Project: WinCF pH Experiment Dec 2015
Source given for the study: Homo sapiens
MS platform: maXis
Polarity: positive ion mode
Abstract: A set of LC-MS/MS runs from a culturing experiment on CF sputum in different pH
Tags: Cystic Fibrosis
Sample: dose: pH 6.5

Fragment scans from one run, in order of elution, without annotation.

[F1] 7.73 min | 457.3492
Mz 95.086 Int 15,
Mz 101.066 Int 14,
Mz 118.068 Int 21,
Mz 156.139 Int 19,
Mz 158.029 Int 13,
Mz 164.084 Int 16,
Mz 169.087 Int 18,
Mz 184.069 Int 20,
Mz 325.311 Int 23,
Mz 341.301 Int 28,
Mz 378.310 Int 19,
Mz 388.243 Int 23,
Mz 413.167 Int 13,
Mz 457.351 Int 100

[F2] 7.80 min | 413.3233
Mz 114.087 Int 13,
Mz 122.100 Int 14,
Mz 125.003 Int 15,
Mz 184.071 Int 29,
Mz 213.107 Int 12,
Mz 251.099 Int 13,
Mz 295.847 Int 12,
Mz 313.204 Int 19,
Mz 321.228 Int 14,
Mz 324.326 Int 12,
Mz 339.202 Int 16,
Mz 368.305 Int 13,
Mz 386.220 Int 13,
Mz 413.322 Int 100

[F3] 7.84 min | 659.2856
Mz 109.100 Int 9,
Mz 119.084 Int 10,
Mz 148.879 Int 13,
Mz 197.050 Int 10,
Mz 252.264 Int 9,
Mz 261.153 Int 10,
Mz 264.267 Int 13,
Mz 304.256 Int 11,
Mz 323.188 Int 14,
Mz 502.487 Int 15,
Mz 520.513 Int 11,
Mz 527.260 Int 10,
Mz 584.229 Int 11,
Mz 659.287 Int 100

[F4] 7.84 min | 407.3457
Mz 125.001 Int 11,
Mz 131.074 Int 7,
Mz 150.997 Int 7,
Mz 176.999 Int 6,
Mz 184.070 Int 100,
Mz 185.074 Int 14,
Mz 186.068 Int 8,
Mz 209.149 Int 7,
Mz 264.266 Int 38,
Mz 265.267 Int 18,
Mz 289.139 Int 7,
Mz 293.319 Int 7,
Mz 338.306 Int 6,
Mz 405.305 Int 9

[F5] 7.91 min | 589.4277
Mz 258.280 Int 9,
Mz 265.135 Int 14,
Mz 267.152 Int 9,
Mz 277.141 Int 9,
Mz 286.305 Int 13,
Mz 311.143 Int 8,
Mz 313.226 Int 9,
Mz 383.365 Int 9,
Mz 426.305 Int 9,
Mz 479.056 Int 11,
Mz 517.532 Int 9,
Mz 570.391 Int 9,
Mz 587.399 Int 11,
Mz 589.421 Int 100

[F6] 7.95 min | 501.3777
Mz 114.077 Int 5,
Mz 119.086 Int 5,
Mz 157.089 Int 5,
Mz 170.987 Int 5,
Mz 230.269 Int 5,
Mz 259.133 Int 5,
Mz 264.273 Int 5,
Mz 362.253 Int 5,
Mz 377.249 Int 6,
Mz 394.094 Int 7,
Mz 419.272 Int 5,
Mz 427.354 Int 6,
Mz 461.290 Int 7,
Mz 501.378 Int 100

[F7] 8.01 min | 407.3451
Mz 120.983 Int 16,
Mz 133.086 Int 41,
Mz 151.004 Int 15,
Mz 184.071 Int 100,
Mz 185.079 Int 36,
Mz 186.081 Int 24,
Mz 195.120 Int 60,
Mz 196.123 Int 17,
Mz 223.067 Int 18,
Mz 264.264 Int 85,
Mz 265.273 Int 26,
Mz 292.295 Int 16,
Mz 363.237 Int 15,
Mz 407.340 Int 69

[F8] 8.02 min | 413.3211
Mz 105.070 Int 6,
Mz 107.087 Int 6,
Mz 124.998 Int 6,
Mz 157.098 Int 7,
Mz 167.069 Int 6,
Mz 173.122 Int 6,
Mz 182.138 Int 6,
Mz 184.070 Int 15,
Mz 264.264 Int 9,
Mz 303.203 Int 6,
Mz 338.244 Int 6,
Mz 353.269 Int 6,
Mz 358.230 Int 6,
Mz 413.320 Int 100

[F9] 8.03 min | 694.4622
Mz 184.071 Int 100,
Mz 185.074 Int 20,
Mz 222.112 Int 12,
Mz 239.145 Int 15,
Mz 259.241 Int 12,
Mz 324.228 Int 11,
Mz 365.133 Int 17,
Mz 417.185 Int 12,
Mz 551.507 Int 12,
Mz 552.521 Int 18,
Mz 581.247 Int 31,
Mz 582.244 Int 15,
Mz 637.298 Int 13,
Mz 638.316 Int 14

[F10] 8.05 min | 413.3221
Mz 109.097 Int 10,
Mz 149.135 Int 6,
Mz 184.069 Int 18,
Mz 198.215 Int 7,
Mz 217.103 Int 14,
Mz 229.158 Int 7,
Mz 233.194 Int 7,
Mz 238.125 Int 7,
Mz 240.031 Int 8,
Mz 310.319 Int 7,
Mz 320.193 Int 7,
Mz 331.217 Int 11,
Mz 372.271 Int 7,
Mz 413.321 Int 100

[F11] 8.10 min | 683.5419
Mz 168.067 Int 13,
Mz 184.073 Int 22,
Mz 286.306 Int 22,
Mz 293.204 Int 12,
Mz 351.214 Int 12,
Mz 353.267 Int 100,
Mz 354.268 Int 35,
Mz 370.295 Int 13,
Mz 401.257 Int 13,
Mz 434.811 Int 14,
Mz 542.505 Int 14,
Mz 633.689 Int 13,
Mz 637.295 Int 13,
Mz 639.323 Int 16

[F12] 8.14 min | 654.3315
Mz 125.088 Int 9,
Mz 184.066 Int 12,
Mz 236.099 Int 9,
Mz 265.248 Int 9,
Mz 267.126 Int 10,
Mz 271.324 Int 10,
Mz 393.085 Int 15,
Mz 395.100 Int 10,
Mz 415.186 Int 12,
Mz 525.178 Int 11,
Mz 581.244 Int 100,
Mz 582.246 Int 22,
Mz 637.302 Int 73,
Mz 638.303 Int 24

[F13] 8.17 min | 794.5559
Mz 126.056 Int 19,
Mz 173.028 Int 13,
Mz 184.071 Int 100,
Mz 185.076 Int 39,
Mz 186.074 Int 22,
Mz 341.292 Int 13,
Mz 366.138 Int 14,
Mz 495.394 Int 19,
Mz 535.428 Int 16,
Mz 536.424 Int 24,
Mz 617.509 Int 13,
Mz 637.302 Int 15,
Mz 653.544 Int 12,
Mz 654.558 Int 14

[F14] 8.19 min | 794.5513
Mz 156.073 Int 16,
Mz 184.070 Int 100,
Mz 186.081 Int 20,
Mz 201.160 Int 14,
Mz 217.189 Int 16,
Mz 258.090 Int 15,
Mz 264.129 Int 17,
Mz 323.362 Int 18,
Mz 495.395 Int 21,
Mz 508.547 Int 16,
Mz 535.434 Int 31,
Mz 635.533 Int 33,
Mz 651.528 Int 24,
Mz 652.522 Int 28

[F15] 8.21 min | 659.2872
Mz 163.111 Int 12,
Mz 264.270 Int 11,
Mz 267.122 Int 34,
Mz 268.124 Int 25,
Mz 323.182 Int 49,
Mz 324.184 Int 11,
Mz 379.241 Int 12,
Mz 379.275 Int 8,
Mz 415.179 Int 17,
Mz 433.187 Int 7,
Mz 471.240 Int 17,
Mz 527.303 Int 12,
Mz 528.298 Int 8,
Mz 659.288 Int 100

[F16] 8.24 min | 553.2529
Mz 119.086 Int 8,
Mz 120.092 Int 10,
Mz 182.073 Int 8,
Mz 184.069 Int 11,
Mz 226.988 Int 9,
Mz 267.171 Int 7,
Mz 270.276 Int 9,
Mz 297.069 Int 7,
Mz 319.204 Int 7,
Mz 368.251 Int 8,
Mz 409.359 Int 9,
Mz 419.184 Int 10,
Mz 533.280 Int 7,
Mz 553.253 Int 100

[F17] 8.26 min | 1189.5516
Mz 119.092 Int 4,
Mz 204.108 Int 4,
Mz 366.132 Int 4,
Mz 531.268 Int 16,
Mz 550.462 Int 8,
Mz 550.840 Int 5,
Mz 551.652 Int 4,
Mz 553.255 Int 100,
Mz 554.260 Int 30,
Mz 555.253 Int 11,
Mz 733.844 Int 4,
Mz 780.522 Int 5,
Mz 781.559 Int 4,
Mz 819.707 Int 4

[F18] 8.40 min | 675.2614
Mz 133.088 Int 18,
Mz 184.072 Int 20,
Mz 337.027 Int 19,
Mz 393.078 Int 20,
Mz 417.316 Int 16,
Mz 525.178 Int 31,
Mz 540.074 Int 15,
Mz 581.245 Int 100,
Mz 581.332 Int 23,
Mz 582.247 Int 25,
Mz 637.304 Int 61,
Mz 638.307 Int 20,
Mz 638.316 Int 25,
Mz 672.438 Int 17

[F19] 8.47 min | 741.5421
Mz 184.070 Int 51,
Mz 204.092 Int 10,
Mz 306.276 Int 8,
Mz 310.308 Int 8,
Mz 313.261 Int 17,
Mz 341.303 Int 10,
Mz 381.295 Int 90,
Mz 382.297 Int 14,
Mz 601.500 Int 9,
Mz 603.533 Int 100,
Mz 604.547 Int 26,
Mz 682.487 Int 24,
Mz 683.484 Int 11,
Mz 741.544 Int 8

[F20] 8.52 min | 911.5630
Mz 121.101 Int 11,
Mz 158.960 Int 12,
Mz 184.071 Int 13,
Mz 186.079 Int 12,
Mz 277.178 Int 13,
Mz 283.016 Int 12,
Mz 285.107 Int 14,
Mz 337.279 Int 12,
Mz 338.277 Int 12,
Mz 385.193 Int 11,
Mz 432.087 Int 15,
Mz 516.289 Int 13,
Mz 553.255 Int 100,
Mz 554.256 Int 35

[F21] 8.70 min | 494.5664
Mz 98.989 Int 4,
Mz 107.089 Int 5,
Mz 134.089 Int 5,
Mz 168.072 Int 5,
Mz 179.108 Int 4,
Mz 184.071 Int 5,
Mz 221.150 Int 4,
Mz 230.117 Int 5,
Mz 254.234 Int 5,
Mz 268.297 Int 5,
Mz 271.308 Int 4,
Mz 366.419 Int 4,
Mz 492.394 Int 5,
Mz 494.564 Int 100

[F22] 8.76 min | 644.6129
Mz 140.100 Int 6,
Mz 159.115 Int 6,
Mz 193.057 Int 5,
Mz 197.042 Int 6,
Mz 221.013 Int 6,
Mz 253.134 Int 6,
Mz 258.281 Int 7,
Mz 264.862 Int 6,
Mz 284.288 Int 13,
Mz 285.296 Int 6,
Mz 286.308 Int 100,
Mz 287.308 Int 35,
Mz 289.162 Int 6,
Mz 360.347 Int 6

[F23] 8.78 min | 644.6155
Mz 101.062 Int 8,
Mz 133.149 Int 7,
Mz 186.078 Int 8,
Mz 194.048 Int 7,
Mz 232.126 Int 7,
Mz 280.152 Int 8,
Mz 284.293 Int 30,
Mz 285.300 Int 10,
Mz 286.309 Int 100,
Mz 287.308 Int 31,
Mz 340.185 Int 8,
Mz 349.230 Int 7,
Mz 403.293 Int 7,
Mz 499.204 Int 7

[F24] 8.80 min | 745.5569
Mz 104.104 Int 4,
Mz 146.983 Int 4,
Mz 184.072 Int 100,
Mz 185.077 Int 6,
Mz 219.174 Int 5,
Mz 306.278 Int 7,
Mz 319.254 Int 4,
Mz 603.536 Int 21,
Mz 604.540 Int 12,
Mz 605.463 Int 5,
Mz 605.546 Int 8,
Mz 606.557 Int 4,
Mz 683.512 Int 5,
Mz 742.576 Int 4

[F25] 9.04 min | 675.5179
Mz 97.068 Int 15,
Mz 184.077 Int 13,
Mz 186.065 Int 16,
Mz 217.101 Int 14,
Mz 233.079 Int 15,
Mz 275.129 Int 16,
Mz 279.074 Int 23,
Mz 286.314 Int 18,
Mz 293.162 Int 14,
Mz 313.173 Int 13,
Mz 395.341 Int 13,
Mz 543.455 Int 15,
Mz 647.515 Int 14,
Mz 675.512 Int 100

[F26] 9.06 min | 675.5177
Mz 121.099 Int 17,
Mz 167.044 Int 19,
Mz 204.083 Int 21,
Mz 263.226 Int 16,
Mz 264.262 Int 16,
Mz 297.080 Int 29,
Mz 307.274 Int 16,
Mz 317.265 Int 21,
Mz 330.267 Int 17,
Mz 353.274 Int 20,
Mz 505.292 Int 15,
Mz 617.422 Int 16,
Mz 673.486 Int 21,
Mz 675.515 Int 100

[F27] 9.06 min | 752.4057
Mz 184.071 Int 100,
Mz 185.071 Int 9,
Mz 413.273 Int 14,
Mz 493.398 Int 7,
Mz 550.510 Int 8,
Mz 570.529 Int 8,
Mz 694.512 Int 10,
Mz 694.555 Int 8,
Mz 709.373 Int 67,
Mz 710.383 Int 31,
Mz 711.382 Int 39,
Mz 712.381 Int 30,
Mz 713.378 Int 9,
Mz 750.549 Int 10

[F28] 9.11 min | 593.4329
Mz 97.103 Int 18,
Mz 137.126 Int 18,
Mz 158.087 Int 23,
Mz 286.321 Int 21,
Mz 312.327 Int 26,
Mz 336.356 Int 18,
Mz 366.122 Int 18,
Mz 419.022 Int 18,
Mz 472.353 Int 21,
Mz 531.407 Int 22,
Mz 533.410 Int 37,
Mz 545.383 Int 18,
Mz 591.402 Int 41,
Mz 593.432 Int 100

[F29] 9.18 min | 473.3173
Mz 152.950 Int 12,
Mz 153.052 Int 100,
Mz 154.057 Int 29,
Mz 204.171 Int 12,
Mz 212.179 Int 14,
Mz 248.078 Int 12,
Mz 250.121 Int 14,
Mz 278.703 Int 12,
Mz 305.128 Int 48,
Mz 307.152 Int 12,
Mz 361.192 Int 73,
Mz 362.194 Int 41,
Mz 417.253 Int 13,
Mz 471.357 Int 12

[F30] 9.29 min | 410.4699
Mz 86.095 Int 6,
Mz 97.101 Int 7,
Mz 145.098 Int 6,
Mz 149.142 Int 7,
Mz 158.154 Int 9,
Mz 167.069 Int 6,
Mz 184.074 Int 11,
Mz 186.226 Int 8,
Mz 189.024 Int 10,
Mz 214.256 Int 10,
Mz 264.265 Int 11,
Mz 301.132 Int 8,
Mz 380.360 Int 6,
Mz 410.470 Int 100

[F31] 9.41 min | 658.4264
Mz 110.067 Int 13,
Mz 246.144 Int 18,
Mz 274.142 Int 16,
Mz 283.258 Int 12,
Mz 286.311 Int 22,
Mz 292.153 Int 38,
Mz 310.164 Int 19,
Mz 380.285 Int 12,
Mz 414.259 Int 12,
Mz 465.354 Int 14,
Mz 598.414 Int 21,
Mz 599.415 Int 16,
Mz 656.566 Int 11,
Mz 658.430 Int 100

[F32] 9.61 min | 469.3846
Mz 95.084 Int 7,
Mz 133.101 Int 8,
Mz 210.171 Int 7,
Mz 270.261 Int 8,
Mz 297.296 Int 8,
Mz 322.344 Int 21,
Mz 323.342 Int 7,
Mz 326.303 Int 30,
Mz 326.344 Int 10,
Mz 368.348 Int 8,
Mz 369.336 Int 7,
Mz 407.442 Int 7,
Mz 466.526 Int 10,
Mz 469.384 Int 100

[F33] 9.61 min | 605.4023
Mz 163.120 Int 10,
Mz 225.073 Int 15,
Mz 276.151 Int 23,
Mz 304.142 Int 12,
Mz 322.163 Int 29,
Mz 322.291 Int 10,
Mz 323.168 Int 18,
Mz 433.257 Int 11,
Mz 434.279 Int 15,
Mz 493.278 Int 15,
Mz 545.388 Int 17,
Mz 547.402 Int 15,
Mz 603.430 Int 12,
Mz 605.400 Int 100

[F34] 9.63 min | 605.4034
Mz 165.115 Int 10,
Mz 225.074 Int 28,
Mz 226.077 Int 7,
Mz 275.213 Int 7,
Mz 281.130 Int 6,
Mz 322.159 Int 13,
Mz 323.165 Int 8,
Mz 427.338 Int 7,
Mz 493.274 Int 7,
Mz 545.370 Int 18,
Mz 546.387 Int 7,
Mz 547.393 Int 8,
Mz 602.429 Int 8,
Mz 605.403 Int 100

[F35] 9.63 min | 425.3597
Mz 99.044 Int 15,
Mz 103.049 Int 15,
Mz 137.131 Int 21,
Mz 141.091 Int 18,
Mz 142.033 Int 15,
Mz 155.107 Int 16,
Mz 172.170 Int 14,
Mz 184.071 Int 33,
Mz 200.198 Int 15,
Mz 219.216 Int 16,
Mz 277.298 Int 15,
Mz 309.325 Int 28,
Mz 310.335 Int 16,
Mz 425.358 Int 100

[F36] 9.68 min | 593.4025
Mz 184.068 Int 15,
Mz 213.074 Int 50,
Mz 233.167 Int 13,
Mz 370.323 Int 13,
Mz 421.256 Int 14,
Mz 427.407 Int 13,
Mz 478.357 Int 13,
Mz 479.253 Int 19,
Mz 481.275 Int 13,
Mz 531.368 Int 17,
Mz 533.390 Int 37,
Mz 545.411 Int 13,
Mz 591.387 Int 87,
Mz 593.402 Int 100

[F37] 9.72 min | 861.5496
Mz 184.070 Int 100,
Mz 354.375 Int 24,
Mz 415.175 Int 22,
Mz 416.183 Int 20,
Mz 471.234 Int 32,
Mz 472.242 Int 28,
Mz 494.446 Int 16,
Mz 508.564 Int 17,
Mz 520.505 Int 35,
Mz 527.297 Int 45,
Mz 581.245 Int 38,
Mz 583.360 Int 16,
Mz 621.309 Int 15,
Mz 675.361 Int 15

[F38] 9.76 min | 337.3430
Mz 97.066 Int 82,
Mz 109.114 Int 100,
Mz 124.081 Int 88,
Mz 159.997 Int 75,
Mz 167.110 Int 74,
Mz 168.132 Int 78,
Mz 224.116 Int 85,
Mz 255.148 Int 78,
Mz 263.093 Int 90,
Mz 270.317 Int 78,
Mz 278.122 Int 74,
Mz 282.145 Int 88,
Mz 295.174 Int 81,
Mz 335.178 Int 96

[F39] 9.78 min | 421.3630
Mz 108.040 Int 36,
Mz 121.104 Int 47,
Mz 149.020 Int 100,
Mz 172.166 Int 38,
Mz 173.133 Int 39,
Mz 178.155 Int 36,
Mz 200.239 Int 48,
Mz 206.062 Int 46,
Mz 251.081 Int 59,
Mz 253.088 Int 35,
Mz 308.147 Int 68,
Mz 308.333 Int 58,
Mz 403.367 Int 36,
Mz 419.254 Int 36

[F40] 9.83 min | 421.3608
Mz 126.101 Int 35,
Mz 138.103 Int 30,
Mz 149.023 Int 77,
Mz 154.125 Int 43,
Mz 168.038 Int 33,
Mz 188.107 Int 35,
Mz 221.120 Int 33,
Mz 226.087 Int 28,
Mz 251.081 Int 100,
Mz 375.241 Int 37,
Mz 418.370 Int 26,
Mz 419.279 Int 31,
Mz 419.325 Int 44,
Mz 419.371 Int 51

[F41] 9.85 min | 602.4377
Mz 179.066 Int 14,
Mz 207.064 Int 32,
Mz 225.072 Int 91,
Mz 226.079 Int 10,
Mz 269.101 Int 10,
Mz 281.136 Int 22,
Mz 299.150 Int 10,
Mz 307.308 Int 10,
Mz 433.253 Int 24,
Mz 488.295 Int 13,
Mz 493.274 Int 21,
Mz 545.383 Int 17,
Mz 600.422 Int 26,
Mz 602.435 Int 100

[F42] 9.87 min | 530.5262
Mz 95.087 Int 22,
Mz 109.100 Int 27,
Mz 271.280 Int 21,
Mz 284.262 Int 18,
Mz 294.316 Int 26,
Mz 373.339 Int 18,
Mz 376.384 Int 19,
Mz 413.351 Int 25,
Mz 431.375 Int 19,
Mz 473.362 Int 46,
Mz 474.359 Int 27,
Mz 528.515 Int 21,
Mz 528.543 Int 51,
Mz 530.521 Int 100

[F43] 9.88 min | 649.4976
Mz 111.119 Int 9,
Mz 143.079 Int 11,
Mz 184.075 Int 12,
Mz 206.110 Int 9,
Mz 264.267 Int 100,
Mz 265.263 Int 20,
Mz 282.276 Int 28,
Mz 587.433 Int 16,
Mz 588.446 Int 11,
Mz 589.470 Int 15,
Mz 646.629 Int 9,
Mz 647.450 Int 97,
Mz 647.557 Int 14,
Mz 649.500 Int 64

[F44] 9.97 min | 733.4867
Mz 123.118 Int 6,
Mz 170.203 Int 4,
Mz 184.072 Int 100,
Mz 185.074 Int 8,
Mz 279.234 Int 4,
Mz 339.285 Int 5,
Mz 340.292 Int 4,
Mz 455.461 Int 4,
Mz 591.524 Int 4,
Mz 592.557 Int 4,
Mz 730.566 Int 5,
Mz 731.519 Int 5,
Mz 731.610 Int 6,
Mz 733.485 Int 26

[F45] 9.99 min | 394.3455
Mz 97.105 Int 10,
Mz 108.044 Int 12,
Mz 121.103 Int 12,
Mz 124.084 Int 10,
Mz 130.157 Int 10,
Mz 144.132 Int 13,
Mz 149.021 Int 11,
Mz 151.146 Int 10,
Mz 182.093 Int 11,
Mz 227.199 Int 10,
Mz 242.051 Int 10,
Mz 264.268 Int 14,
Mz 350.228 Int 12,
Mz 394.348 Int 100

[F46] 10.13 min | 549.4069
Mz 172.104 Int 36,
Mz 235.089 Int 35,
Mz 254.274 Int 37,
Mz 433.357 Int 36,
Mz 487.381 Int 69,
Mz 489.384 Int 75,
Mz 490.385 Int 47,
Mz 508.538 Int 100,
Mz 509.544 Int 54,
Mz 529.554 Int 33,
Mz 532.552 Int 37,
Mz 547.387 Int 60,
Mz 547.393 Int 46,
Mz 547.420 Int 64

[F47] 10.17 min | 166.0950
Mz 91.057 Int 6,
Mz 97.072 Int 6,
Mz 107.060 Int 5,
Mz 109.078 Int 6,
Mz 120.081 Int 5,
Mz 121.070 Int 6,
Mz 122.078 Int 6,
Mz 124.085 Int 100,
Mz 124.109 Int 11,
Mz 125.086 Int 15,
Mz 135.090 Int 7,
Mz 148.088 Int 8,
Mz 158.992 Int 6,
Mz 166.093 Int 5

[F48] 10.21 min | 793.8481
Mz 132.096 Int 6,
Mz 144.106 Int 10,
Mz 146.986 Int 6,
Mz 164.006 Int 13,
Mz 184.071 Int 14,
Mz 185.072 Int 10,
Mz 286.311 Int 12,
Mz 508.545 Int 100,
Mz 509.545 Int 41,
Mz 510.546 Int 9,
Mz 523.601 Int 8,
Mz 606.576 Int 7,
Mz 653.541 Int 10,
Mz 790.543 Int 9

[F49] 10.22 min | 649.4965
Mz 252.268 Int 15,
Mz 264.266 Int 100,
Mz 265.269 Int 23,
Mz 282.286 Int 16,
Mz 283.283 Int 12,
Mz 286.136 Int 12,
Mz 322.168 Int 13,
Mz 587.437 Int 13,
Mz 588.458 Int 12,
Mz 589.465 Int 12,
Mz 646.590 Int 11,
Mz 647.456 Int 47,
Mz 647.548 Int 18,
Mz 649.491 Int 39

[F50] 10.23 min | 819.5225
Mz 125.000 Int 6,
Mz 146.996 Int 7,
Mz 166.097 Int 6,
Mz 184.070 Int 100,
Mz 185.073 Int 16,
Mz 265.106 Int 6,
Mz 438.503 Int 7,
Mz 815.706 Int 6,
Mz 816.558 Int 12,
Mz 816.688 Int 6,
Mz 817.546 Int 6,
Mz 817.597 Int 8,
Mz 817.690 Int 8,
Mz 819.514 Int 24

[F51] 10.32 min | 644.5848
Mz 163.075 Int 46,
Mz 181.045 Int 42,
Mz 211.057 Int 40,
Mz 213.073 Int 51,
Mz 235.052 Int 34,
Mz 253.071 Int 59,
Mz 254.067 Int 41,
Mz 264.268 Int 82,
Mz 309.123 Int 38,
Mz 406.215 Int 38,
Mz 446.437 Int 33,
Mz 535.327 Int 31,
Mz 587.420 Int 35,
Mz 644.591 Int 100

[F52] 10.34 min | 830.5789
Mz 124.083 Int 13,
Mz 145.053 Int 10,
Mz 184.072 Int 100,
Mz 185.068 Int 13,
Mz 186.085 Int 11,
Mz 286.310 Int 20,
Mz 334.177 Int 10,
Mz 347.377 Int 10,
Mz 438.492 Int 9,
Mz 522.589 Int 19,
Mz 762.503 Int 10,
Mz 828.559 Int 22,
Mz 828.830 Int 18,
Mz 830.576 Int 43

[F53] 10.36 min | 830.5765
Mz 184.070 Int 100,
Mz 211.135 Int 10,
Mz 286.307 Int 9,
Mz 313.269 Int 8,
Mz 374.154 Int 9,
Mz 409.128 Int 8,
Mz 438.486 Int 13,
Mz 522.593 Int 8,
Mz 670.652 Int 13,
Mz 689.549 Int 8,
Mz 763.530 Int 8,
Mz 772.550 Int 8,
Mz 828.559 Int 31,
Mz 830.580 Int 33

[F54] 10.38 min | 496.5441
Mz 187.036 Int 14,
Mz 227.262 Int 7,
Mz 244.267 Int 10,
Mz 254.281 Int 22,
Mz 258.276 Int 9,
Mz 268.299 Int 18,
Mz 269.299 Int 8,
Mz 272.292 Int 12,
Mz 282.304 Int 12,
Mz 478.529 Int 25,
Mz 479.538 Int 14,
Mz 494.390 Int 8,
Mz 494.565 Int 52,
Mz 496.546 Int 100

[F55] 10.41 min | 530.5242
Mz 97.099 Int 15,
Mz 137.131 Int 14,
Mz 286.300 Int 17,
Mz 413.356 Int 12,
Mz 417.095 Int 13,
Mz 471.329 Int 13,
Mz 473.387 Int 21,
Mz 485.418 Int 14,
Mz 488.332 Int 12,
Mz 513.487 Int 12,
Mz 527.594 Int 15,
Mz 528.474 Int 13,
Mz 528.556 Int 31,
Mz 530.523 Int 100

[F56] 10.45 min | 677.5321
Mz 166.096 Int 21,
Mz 197.076 Int 11,
Mz 335.211 Int 10,
Mz 555.458 Int 18,
Mz 557.480 Int 13,
Mz 615.440 Int 11,
Mz 615.480 Int 16,
Mz 615.537 Int 11,
Mz 674.542 Int 17,
Mz 674.610 Int 15,
Mz 675.485 Int 100,
Mz 675.579 Int 20,
Mz 675.588 Int 25,
Mz 677.532 Int 74

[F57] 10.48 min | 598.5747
Mz 45.978 Int 8,
Mz 113.055 Int 9,
Mz 132.094 Int 9,
Mz 145.079 Int 9,
Mz 263.198 Int 9,
Mz 282.317 Int 8,
Mz 311.291 Int 100,
Mz 312.294 Int 37,
Mz 319.251 Int 9,
Mz 480.508 Int 12,
Mz 485.405 Int 9,
Mz 492.541 Int 11,
Mz 493.533 Int 11,
Mz 596.645 Int 9

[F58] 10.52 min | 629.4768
Mz 123.093 Int 13,
Mz 124.088 Int 30,
Mz 164.151 Int 10,
Mz 234.126 Int 10,
Mz 277.203 Int 10,
Mz 287.326 Int 10,
Mz 293.200 Int 12,
Mz 312.286 Int 12,
Mz 338.063 Int 10,
Mz 367.388 Int 11,
Mz 626.398 Int 12,
Mz 627.419 Int 13,
Mz 627.537 Int 14,
Mz 629.479 Int 100

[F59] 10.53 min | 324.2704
Mz 112.018 Int 10,
Mz 112.084 Int 14,
Mz 142.064 Int 10,
Mz 153.040 Int 11,
Mz 169.127 Int 10,
Mz 181.076 Int 9,
Mz 245.157 Int 11,
Mz 264.128 Int 9,
Mz 267.996 Int 9,
Mz 282.317 Int 9,
Mz 283.166 Int 13,
Mz 286.147 Int 10,
Mz 322.264 Int 9,
Mz 324.271 Int 100

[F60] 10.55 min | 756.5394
Mz 101.055 Int 4,
Mz 118.087 Int 6,
Mz 123.085 Int 4,
Mz 124.013 Int 4,
Mz 124.084 Int 5,
Mz 184.072 Int 100,
Mz 225.074 Int 5,
Mz 243.083 Int 4,
Mz 286.310 Int 9,
Mz 320.145 Int 6,
Mz 499.429 Int 4,
Mz 753.875 Int 4,
Mz 754.562 Int 4,
Mz 756.542 Int 22

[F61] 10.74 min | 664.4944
Mz 121.063 Int 20,
Mz 133.060 Int 34,
Mz 204.131 Int 17,
Mz 207.098 Int 30,
Mz 225.072 Int 21,
Mz 276.121 Int 48,
Mz 277.127 Int 20,
Mz 294.133 Int 17,
Mz 380.365 Int 17,
Mz 396.342 Int 92,
Mz 397.345 Int 23,
Mz 530.420 Int 100,
Mz 531.418 Int 70,
Mz 661.638 Int 21

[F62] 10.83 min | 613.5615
Mz 124.092 Int 11,
Mz 141.171 Int 13,
Mz 153.016 Int 12,
Mz 191.030 Int 13,
Mz 208.136 Int 17,
Mz 267.123 Int 12,
Mz 305.294 Int 13,
Mz 307.308 Int 17,
Mz 336.326 Int 21,
Mz 353.346 Int 15,
Mz 480.514 Int 30,
Mz 485.312 Int 14,
Mz 521.197 Int 12,
Mz 613.559 Int 100

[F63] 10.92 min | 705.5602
Mz 137.129 Int 7,
Mz 184.072 Int 100,
Mz 185.075 Int 15,
Mz 375.290 Int 6,
Mz 563.488 Int 5,
Mz 577.490 Int 5,
Mz 643.507 Int 6,
Mz 644.479 Int 6,
Mz 646.559 Int 7,
Mz 702.518 Int 6,
Mz 702.599 Int 7,
Mz 703.524 Int 32,
Mz 703.620 Int 27,
Mz 705.566 Int 28

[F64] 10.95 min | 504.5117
Mz 107.077 Int 17,
Mz 110.101 Int 25,
Mz 165.171 Int 15,
Mz 207.168 Int 15,
Mz 238.254 Int 16,
Mz 240.270 Int 16,
Mz 250.248 Int 17,
Mz 268.308 Int 14,
Mz 312.326 Int 16,
Mz 380.383 Int 16,
Mz 457.282 Int 15,
Mz 501.407 Int 17,
Mz 502.483 Int 18,
Mz 504.513 Int 100

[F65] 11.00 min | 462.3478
Mz 105.074 Int 52,
Mz 148.121 Int 39,
Mz 173.130 Int 37,
Mz 179.164 Int 52,
Mz 186.079 Int 40,
Mz 193.191 Int 37,
Mz 214.251 Int 100,
Mz 242.277 Int 81,
Mz 256.254 Int 36,
Mz 302.169 Int 38,
Mz 307.215 Int 36,
Mz 308.306 Int 45,
Mz 459.405 Int 44,
Mz 462.345 Int 93

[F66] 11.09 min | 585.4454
Mz 95.086 Int 12,
Mz 123.110 Int 12,
Mz 147.120 Int 10,
Mz 254.273 Int 11,
Mz 286.310 Int 14,
Mz 287.323 Int 11,
Mz 305.296 Int 14,
Mz 432.461 Int 12,
Mz 447.470 Int 11,
Mz 529.424 Int 12,
Mz 529.461 Int 21,
Mz 582.518 Int 12,
Mz 583.594 Int 12,
Mz 585.443 Int 100

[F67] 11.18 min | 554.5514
Mz 254.280 Int 45,
Mz 264.262 Int 14,
Mz 268.297 Int 21,
Mz 270.275 Int 100,
Mz 271.278 Int 29,
Mz 282.311 Int 50,
Mz 283.313 Int 19,
Mz 311.292 Int 95,
Mz 312.289 Int 15,
Mz 534.550 Int 14,
Mz 551.620 Int 13,
Mz 552.568 Int 14,
Mz 552.616 Int 26,
Mz 554.546 Int 69

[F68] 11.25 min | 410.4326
Mz 94.066 Int 12,
Mz 114.091 Int 12,
Mz 116.051 Int 13,
Mz 124.085 Int 12,
Mz 142.120 Int 13,
Mz 158.150 Int 66,
Mz 165.160 Int 13,
Mz 239.090 Int 12,
Mz 261.063 Int 12,
Mz 268.311 Int 16,
Mz 280.294 Int 27,
Mz 293.105 Int 12,
Mz 337.130 Int 12,
Mz 410.429 Int 100

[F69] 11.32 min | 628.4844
Mz 100.073 Int 14,
Mz 165.017 Int 18,
Mz 327.249 Int 16,
Mz 328.332 Int 13,
Mz 341.307 Int 15,
Mz 369.343 Int 16,
Mz 392.350 Int 19,
Mz 560.495 Int 100,
Mz 561.504 Int 46,
Mz 562.503 Int 22,
Mz 571.465 Int 19,
Mz 572.475 Int 18,
Mz 625.489 Int 15,
Mz 626.644 Int 32

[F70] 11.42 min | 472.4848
Mz 116.075 Int 8,
Mz 162.048 Int 8,
Mz 165.137 Int 10,
Mz 181.088 Int 9,
Mz 207.010 Int 9,
Mz 231.165 Int 8,
Mz 298.308 Int 12,
Mz 395.381 Int 10,
Mz 454.453 Int 8,
Mz 469.545 Int 24,
Mz 470.328 Int 9,
Mz 470.383 Int 30,
Mz 470.540 Int 8,
Mz 472.487 Int 100

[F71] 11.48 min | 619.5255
Mz 124.088 Int 11,
Mz 177.114 Int 11,
Mz 235.158 Int 11,
Mz 264.262 Int 24,
Mz 348.293 Int 12,
Mz 554.605 Int 11,
Mz 557.455 Int 17,
Mz 558.477 Int 18,
Mz 559.506 Int 47,
Mz 560.515 Int 27,
Mz 561.508 Int 26,
Mz 616.612 Int 14,
Mz 617.481 Int 68,
Mz 619.524 Int 100

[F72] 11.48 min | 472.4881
Mz 116.071 Int 11,
Mz 182.123 Int 9,
Mz 215.176 Int 10,
Mz 236.134 Int 10,
Mz 249.060 Int 11,
Mz 286.309 Int 11,
Mz 342.324 Int 10,
Mz 358.342 Int 10,
Mz 424.258 Int 10,
Mz 457.393 Int 10,
Mz 469.536 Int 11,
Mz 470.411 Int 16,
Mz 470.548 Int 14,
Mz 472.490 Int 100

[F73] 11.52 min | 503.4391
Mz 176.056 Int 57,
Mz 199.137 Int 60,
Mz 221.105 Int 64,
Mz 264.265 Int 61,
Mz 265.274 Int 79,
Mz 267.142 Int 66,
Mz 278.112 Int 57,
Mz 295.164 Int 63,
Mz 319.215 Int 63,
Mz 379.216 Int 60,
Mz 457.400 Int 100,
Mz 501.393 Int 61,
Mz 501.458 Int 76,
Mz 501.513 Int 98

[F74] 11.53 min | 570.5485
Mz 104.072 Int 7,
Mz 122.078 Int 16,
Mz 255.301 Int 6,
Mz 282.315 Int 13,
Mz 283.260 Int 9,
Mz 283.287 Int 9,
Mz 283.315 Int 7,
Mz 286.307 Int 7,
Mz 305.324 Int 6,
Mz 311.294 Int 100,
Mz 312.299 Int 13,
Mz 521.578 Int 9,
Mz 568.517 Int 7,
Mz 570.550 Int 15

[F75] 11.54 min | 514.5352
Mz 95.083 Int 12,
Mz 135.118 Int 11,
Mz 174.079 Int 10,
Mz 176.063 Int 12,
Mz 202.166 Int 11,
Mz 217.199 Int 11,
Mz 256.293 Int 11,
Mz 259.281 Int 15,
Mz 471.375 Int 15,
Mz 493.552 Int 10,
Mz 511.502 Int 11,
Mz 511.577 Int 11,
Mz 512.516 Int 15,
Mz 514.536 Int 100

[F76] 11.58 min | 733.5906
Mz 109.102 Int 20,
Mz 185.077 Int 31,
Mz 198.146 Int 19,
Mz 466.409 Int 24,
Mz 466.532 Int 50,
Mz 505.456 Int 20,
Mz 612.514 Int 21,
Mz 671.502 Int 25,
Mz 672.621 Int 20,
Mz 673.565 Int 25,
Mz 730.587 Int 34,
Mz 731.545 Int 100,
Mz 731.616 Int 38,
Mz 733.585 Int 93

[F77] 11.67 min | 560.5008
Mz 133.086 Int 10,
Mz 158.079 Int 14,
Mz 195.120 Int 14,
Mz 282.270 Int 17,
Mz 297.294 Int 11,
Mz 300.968 Int 10,
Mz 306.284 Int 22,
Mz 306.331 Int 15,
Mz 338.340 Int 13,
Mz 414.895 Int 11,
Mz 418.332 Int 13,
Mz 557.554 Int 11,
Mz 558.561 Int 82,
Mz 560.500 Int 100

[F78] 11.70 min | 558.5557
Mz 132.121 Int 20,
Mz 146.033 Int 16,
Mz 149.129 Int 16,
Mz 223.105 Int 17,
Mz 280.261 Int 17,
Mz 297.083 Int 16,
Mz 312.305 Int 15,
Mz 323.301 Int 17,
Mz 517.432 Int 14,
Mz 542.501 Int 15,
Mz 555.560 Int 21,
Mz 556.479 Int 18,
Mz 556.572 Int 27,
Mz 558.557 Int 100

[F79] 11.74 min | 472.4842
Mz 107.967 Int 10,
Mz 134.072 Int 9,
Mz 149.131 Int 12,
Mz 207.132 Int 10,
Mz 217.138 Int 9,
Mz 244.126 Int 11,
Mz 340.319 Int 9,
Mz 367.198 Int 9,
Mz 403.260 Int 9,
Mz 430.294 Int 9,
Mz 469.541 Int 24,
Mz 470.313 Int 15,
Mz 470.370 Int 18,
Mz 472.483 Int 100

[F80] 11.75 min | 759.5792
Mz 132.098 Int 8,
Mz 162.992 Int 12,
Mz 184.070 Int 100,
Mz 185.080 Int 9,
Mz 208.884 Int 10,
Mz 251.243 Int 8,
Mz 319.221 Int 9,
Mz 394.253 Int 9,
Mz 460.331 Int 9,
Mz 466.554 Int 11,
Mz 482.544 Int 9,
Mz 619.561 Int 12,
Mz 757.619 Int 9,
Mz 759.582 Int 38

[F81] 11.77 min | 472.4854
Mz 123.122 Int 13,
Mz 124.092 Int 11,
Mz 133.133 Int 9,
Mz 153.088 Int 11,
Mz 171.068 Int 12,
Mz 172.125 Int 9,
Mz 191.141 Int 12,
Mz 224.045 Int 9,
Mz 335.304 Int 10,
Mz 340.115 Int 8,
Mz 456.787 Int 9,
Mz 469.534 Int 16,
Mz 470.382 Int 11,
Mz 472.483 Int 100

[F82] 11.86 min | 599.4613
Mz 95.080 Int 13,
Mz 109.077 Int 10,
Mz 111.115 Int 14,
Mz 123.108 Int 10,
Mz 152.149 Int 10,
Mz 153.161 Int 12,
Mz 193.196 Int 10,
Mz 254.281 Int 10,
Mz 282.308 Int 10,
Mz 311.300 Int 27,
Mz 313.332 Int 10,
Mz 543.492 Int 13,
Mz 597.649 Int 15,
Mz 599.461 Int 100

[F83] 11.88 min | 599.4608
Mz 95.086 Int 12,
Mz 200.115 Int 7,
Mz 234.997 Int 6,
Mz 254.276 Int 8,
Mz 258.273 Int 9,
Mz 264.264 Int 7,
Mz 268.302 Int 7,
Mz 492.542 Int 7,
Mz 494.537 Int 7,
Mz 558.545 Int 14,
Mz 559.564 Int 8,
Mz 597.537 Int 6,
Mz 597.652 Int 8,
Mz 599.461 Int 100

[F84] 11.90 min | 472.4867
Mz 107.085 Int 19,
Mz 130.157 Int 20,
Mz 132.105 Int 17,
Mz 147.012 Int 26,
Mz 176.114 Int 19,
Mz 196.091 Int 17,
Mz 200.056 Int 18,
Mz 222.189 Int 21,
Mz 252.237 Int 20,
Mz 269.291 Int 18,
Mz 285.271 Int 19,
Mz 469.524 Int 32,
Mz 470.314 Int 22,
Mz 472.485 Int 100

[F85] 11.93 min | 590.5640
Mz 191.103 Int 22,
Mz 206.891 Int 16,
Mz 264.268 Int 20,
Mz 307.291 Int 21,
Mz 308.293 Int 28,
Mz 517.477 Int 23,
Mz 531.483 Int 16,
Mz 587.510 Int 22,
Mz 588.478 Int 20,
Mz 588.538 Int 39,
Mz 588.557 Int 23,
Mz 588.570 Int 18,
Mz 588.922 Int 18,
Mz 590.568 Int 100

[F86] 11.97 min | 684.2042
Mz 221.082 Int 82,
Mz 225.036 Int 36,
Mz 281.054 Int 35,
Mz 341.018 Int 62,
Mz 343.023 Int 27,
Mz 355.067 Int 100,
Mz 356.066 Int 29,
Mz 359.026 Int 78,
Mz 360.031 Int 31,
Mz 361.020 Int 25,
Mz 429.089 Int 72,
Mz 430.085 Int 38,
Mz 431.087 Int 29,
Mz 619.527 Int 26

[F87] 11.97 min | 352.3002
Mz 110.064 Int 9,
Mz 148.080 Int 10,
Mz 149.130 Int 12,
Mz 169.002 Int 11,
Mz 184.127 Int 11,
Mz 186.212 Int 11,
Mz 206.094 Int 9,
Mz 215.181 Int 9,
Mz 238.157 Int 11,
Mz 283.168 Int 12,
Mz 284.283 Int 11,
Mz 293.136 Int 12,
Mz 298.130 Int 9,
Mz 352.300 Int 100

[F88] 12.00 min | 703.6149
Mz 165.077 Int 15,
Mz 166.098 Int 27,
Mz 167.086 Int 19,
Mz 184.071 Int 100,
Mz 185.065 Int 15,
Mz 332.289 Int 14,
Mz 564.540 Int 14,
Mz 584.581 Int 15,
Mz 641.553 Int 18,
Mz 644.602 Int 16,
Mz 701.399 Int 16,
Mz 701.569 Int 34,
Mz 703.606 Int 29,
Mz 703.621 Int 32

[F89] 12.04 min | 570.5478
Mz 132.099 Int 5,
Mz 191.144 Int 5,
Mz 256.287 Int 5,
Mz 274.162 Int 5,
Mz 283.259 Int 13,
Mz 283.316 Int 7,
Mz 291.227 Int 8,
Mz 293.205 Int 5,
Mz 311.292 Int 100,
Mz 312.297 Int 27,
Mz 313.294 Int 12,
Mz 567.578 Int 5,
Mz 567.617 Int 7,
Mz 568.577 Int 8

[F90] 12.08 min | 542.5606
Mz 269.293 Int 6,
Mz 282.314 Int 27,
Mz 283.320 Int 17,
Mz 284.293 Int 12,
Mz 286.301 Int 11,
Mz 287.310 Int 9,
Mz 493.534 Int 6,
Mz 521.582 Int 8,
Mz 522.586 Int 7,
Mz 523.535 Int 6,
Mz 539.596 Int 100,
Mz 540.552 Int 49,
Mz 540.596 Int 55,
Mz 542.565 Int 21

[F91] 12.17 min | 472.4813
Mz 124.078 Int 18,
Mz 125.083 Int 18,
Mz 132.097 Int 31,
Mz 135.006 Int 21,
Mz 149.061 Int 22,
Mz 175.104 Int 16,
Mz 228.174 Int 17,
Mz 230.140 Int 15,
Mz 427.317 Int 15,
Mz 443.234 Int 15,
Mz 444.445 Int 16,
Mz 469.498 Int 16,
Mz 470.534 Int 15,
Mz 472.476 Int 100
